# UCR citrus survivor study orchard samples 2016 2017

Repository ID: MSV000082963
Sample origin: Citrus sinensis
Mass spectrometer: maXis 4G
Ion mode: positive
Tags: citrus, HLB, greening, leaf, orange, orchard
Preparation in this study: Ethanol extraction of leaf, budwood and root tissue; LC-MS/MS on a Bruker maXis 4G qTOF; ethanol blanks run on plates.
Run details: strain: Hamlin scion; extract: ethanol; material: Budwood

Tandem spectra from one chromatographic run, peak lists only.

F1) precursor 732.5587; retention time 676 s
83.081/2
133.099/2
161.121/2
207.180/2
219.212/3
245.227/6
258.075/2
262.251/5
263.239/2
272.261/3
280.262/8
281.253/3
298.276/8
304.280/2
410.793/2
535.499/4
552.432/3
552.506/26
553.513/7
554.540/2
570.420/3
570.512/100
571.515/46
572.518/5
573.519/2
575.494/2
728.998/3
730.504/4
732.564/6

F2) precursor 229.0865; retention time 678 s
80.947/6
85.100/6
119.975/4
155.061/5
163.965/15
169.931/4
173.092/4
175.018/5
175.039/7
185.060/4
186.066/9
187.030/5
199.038/3
201.089/10
204.991/4
213.028/4
213.058/4
214.057/4
229.084/100

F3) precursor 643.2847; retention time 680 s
137.132/6
162.068/10
183.066/7
184.898/18
221.165/10
229.144/10
233.150/10
240.882/7
242.914/6
254.141/13
255.024/6
284.815/6
310.926/7
337.087/7
360.315/6
365.140/7
428.675/14
444.778/6
456.688/7
503.181/6
519.407/8
536.689/8
545.211/8
548.701/6
553.723/8
557.337/9
565.407/7
613.284/11
617.903/9
620.035/7
623.458/7
625.950/6
640.429/6
640.875/8
641.146/8
643.292/100

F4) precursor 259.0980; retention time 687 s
115.965/7
117.959/11
123.089/11
150.066/9
169.061/11
188.045/9
196.118/11
203.034/15
205.052/9
205.884/10
206.053/10
210.890/10
214.063/9
216.889/9
217.053/10
217.870/10
226.061/9
228.895/7
229.052/13
230.046/14
231.886/13
233.896/9
234.933/6
237.041/8
243.013/8
243.063/13
252.941/9
253.893/14
257.241/12
259.097/100

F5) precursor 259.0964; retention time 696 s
90.976/5
161.061/7
174.065/8
177.050/8
183.037/9
202.022/11
204.867/11
205.044/8
210.878/6
217.134/7
217.889/6
218.049/4
226.043/11
229.046/12
230.899/5
231.101/9
234.899/7
235.892/7
236.876/9
243.875/8
244.073/20
252.921/6
252.951/6
259.098/100

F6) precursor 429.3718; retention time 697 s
85.100/8
90.980/7
97.103/8
99.117/9
109.102/6
115.961/7
127.038/8
133.100/6
153.101/6
156.954/12
159.112/8
190.905/6
199.150/7
211.151/9
239.159/6
247.008/6
253.878/5
297.761/6
299.231/6
304.771/5
311.008/16
333.859/6
335.835/7
340.795/10
354.332/6
365.822/6
384.753/6
384.794/6
386.737/10
387.744/6
393.296/6
407.874/7
427.233/7
427.314/14
427.398/7
429.376/100

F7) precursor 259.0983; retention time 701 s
117.960/12
189.055/27
197.011/8
202.029/7
205.050/17
215.063/13
215.889/8
217.056/11
219.077/6
220.867/6
229.055/18
230.051/8
231.070/8
234.892/5
234.943/9
235.895/8
236.906/6
237.891/5
241.107/8
256.926/4
257.203/6
257.251/12
259.095/100

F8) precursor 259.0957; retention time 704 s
115.964/9
116.973/8
137.134/5
139.990/8
141.064/11
146.039/11
161.057/20
171.079/9
183.046/7
189.050/12
190.058/9
190.777/9
200.047/5
201.035/7
202.029/9
203.034/15
205.049/7
209.911/11
216.074/10
218.001/7
228.084/11
228.903/7
229.046/10
235.889/10
243.049/5
244.073/19
252.902/12
252.948/6
253.929/10
257.268/6
259.099/100

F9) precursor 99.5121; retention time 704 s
78.995/11
89.001/11
97.009/100
98.007/13

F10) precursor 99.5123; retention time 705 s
88.003/27
89.001/34
97.011/100
98.006/20

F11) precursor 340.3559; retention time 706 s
88.076/5
90.979/6
139.987/3
164.151/6
212.206/6
212.875/6
229.158/4
233.896/3
250.095/3
253.043/4
255.978/6
270.311/5
296.288/3
296.327/4
302.816/2
302.846/6
311.852/5
323.031/3
338.340/11
340.357/100

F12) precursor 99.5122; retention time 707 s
96.993/14
97.009/100
98.009/33

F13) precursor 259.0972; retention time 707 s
160.089/11
173.095/7
174.106/14
189.053/9
202.022/9
205.013/10
205.046/18
215.897/9
217.043/13
217.083/7
218.882/5
225.896/11
227.065/9
229.053/14
243.891/8
254.903/7
259.098/100

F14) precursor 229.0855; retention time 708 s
119.974/7
121.971/7
136.122/9
142.994/18
159.048/8
160.043/6
163.961/7
168.056/6
175.037/26
176.042/7
181.976/15
186.985/4
187.036/12
187.081/9
204.092/10
211.074/7
213.053/19
227.069/8
229.083/100

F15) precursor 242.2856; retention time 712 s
84.045/10
97.103/15
105.067/8
116.971/7
129.071/8
131.039/7
157.001/10
176.038/8
180.171/10
185.893/8
189.056/12
194.949/10
197.987/9
213.091/7
233.895/9
237.026/8
242.284/100

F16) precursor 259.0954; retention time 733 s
90.975/9
115.960/9
118.962/8
142.062/9
149.045/4
154.075/7
161.061/13
177.004/10
177.047/7
177.139/10
189.055/13
200.098/6
200.122/8
202.258/7
205.050/6
207.893/6
212.876/5
217.048/7
217.081/6
227.060/8
229.053/17
231.056/8
235.891/17
241.083/8
243.042/9
243.068/6
243.090/8
244.066/8
251.910/20
253.905/10
259.098/100

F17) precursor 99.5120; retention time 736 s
88.003/39
97.009/100
98.005/24

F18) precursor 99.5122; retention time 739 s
83.997/50
88.002/29
89.001/96
97.007/100

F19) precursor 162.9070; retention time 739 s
116.975/13
119.975/12
120.067/14
124.081/13
133.972/6
136.092/24
162.906/100

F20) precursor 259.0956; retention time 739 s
90.975/16
146.036/8
155.085/7
172.091/5
189.064/7
202.027/7
212.052/7
212.883/5
215.037/10
218.102/4
220.888/5
228.889/5
229.048/6
232.118/9
234.897/6
235.900/8
238.886/6
243.064/5
243.160/10
252.198/9
252.842/4
259.093/100

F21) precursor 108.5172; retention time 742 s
86.508/24
98.013/67
99.497/25
106.014/41
108.516/100

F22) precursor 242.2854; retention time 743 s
112.079/11
112.122/7
114.130/8
131.051/8
148.048/12
168.054/8
169.060/6
179.993/10
183.081/14
186.074/13
199.097/8
210.883/5
220.873/12
224.136/10
225.122/12
242.285/100

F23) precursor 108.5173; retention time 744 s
97.942/100

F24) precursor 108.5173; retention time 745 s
86.505/100
90.507/62
98.005/40
99.512/62
108.514/87

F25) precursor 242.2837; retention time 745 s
85.099/8
131.046/15
151.954/6
170.186/8
184.882/7
189.052/8
199.215/6
200.107/4
201.061/7
215.065/6
220.877/5
228.887/5
233.894/6
242.287/100

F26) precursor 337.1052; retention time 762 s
99.117/9
211.102/10
224.876/6
252.807/9
264.054/8
297.333/5
310.881/6
321.321/10
335.009/11
335.037/7
337.106/100

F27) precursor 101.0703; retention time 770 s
98.008/4
101.070/100

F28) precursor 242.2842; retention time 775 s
90.979/11
107.965/15
131.046/9
160.088/6
171.047/7
174.006/6
179.977/6
180.069/4
186.079/10
189.054/11
203.886/8
213.046/5
226.896/11
242.285/100

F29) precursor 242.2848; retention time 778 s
90.979/17
107.967/4
112.120/10
116.975/5
139.994/6
158.071/8
158.963/6
162.901/5
175.032/6
179.971/6
185.061/12
189.057/4
190.056/5
191.967/10
200.229/5
202.957/6
214.101/7
219.990/10
226.097/5
226.898/6
242.285/100

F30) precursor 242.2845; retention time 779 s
80.945/6
107.972/6
131.049/8
145.065/6
158.968/7
174.106/11
174.998/7
175.079/5
175.943/6
177.059/4
183.076/10
189.050/6
190.056/12
203.075/6
213.090/9
242.286/100

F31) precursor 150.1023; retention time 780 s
80.948/10
83.059/5
109.076/6
110.059/8
115.959/8
119.022/7
135.069/9
139.962/8
150.099/100

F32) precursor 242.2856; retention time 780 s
85.101/11
107.967/8
113.094/12
121.079/14
131.049/6
136.986/11
145.100/11
162.899/6
171.053/8
179.991/8
185.048/9
187.109/11
189.056/5
201.093/15
225.165/8
238.879/11
242.286/100

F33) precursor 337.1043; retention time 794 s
110.082/11
159.128/11
178.122/6
190.916/13
214.880/8
218.869/5
226.950/13
268.909/6
276.038/8
296.198/8
296.333/12
298.257/7
314.816/7
320.233/9
335.088/6
335.175/8
337.106/100

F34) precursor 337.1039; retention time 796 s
90.973/10
95.083/10
107.964/20
142.940/8
165.066/9
184.884/7
192.127/8
197.047/10
200.886/11
208.908/6
270.067/12
294.288/5
296.909/8
313.976/7
331.975/12
334.976/8
335.013/10
335.122/13
335.256/10
337.105/100

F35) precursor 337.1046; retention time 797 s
124.075/4
127.150/5
170.925/6
188.907/4
190.906/11
200.863/5
205.881/7
234.890/6
252.859/3
254.007/5
268.841/5
278.148/4
289.003/7
289.175/4
299.013/6
335.199/5
335.305/4
337.105/100

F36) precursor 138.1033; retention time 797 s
98.073/9
110.077/8
111.085/12
114.065/8
116.971/12
138.101/100

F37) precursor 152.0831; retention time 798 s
82.944/32
83.059/23
95.059/17
95.087/25
109.071/16
110.061/17
111.909/15
113.068/20
123.090/31
124.090/18
133.930/42
134.072/20
136.097/22
136.118/17
138.170/12
152.081/100

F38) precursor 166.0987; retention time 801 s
106.065/11
109.066/16
123.069/16
124.061/10
124.086/100
125.086/15
125.105/21
137.993/9
139.107/16
141.984/13
147.040/18
148.086/16
149.064/7
150.057/17

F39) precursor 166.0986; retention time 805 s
119.957/9
124.085/58
125.083/15
126.083/6
139.969/13
148.093/27
149.113/7
166.100/100

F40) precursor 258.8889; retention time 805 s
80.952/5
90.976/100
108.988/7
138.142/10
146.073/7
170.087/6
189.057/13
200.078/7
205.048/11
214.065/7
215.098/9
216.868/6
217.037/7
217.131/8
219.150/6
240.266/6
257.139/10
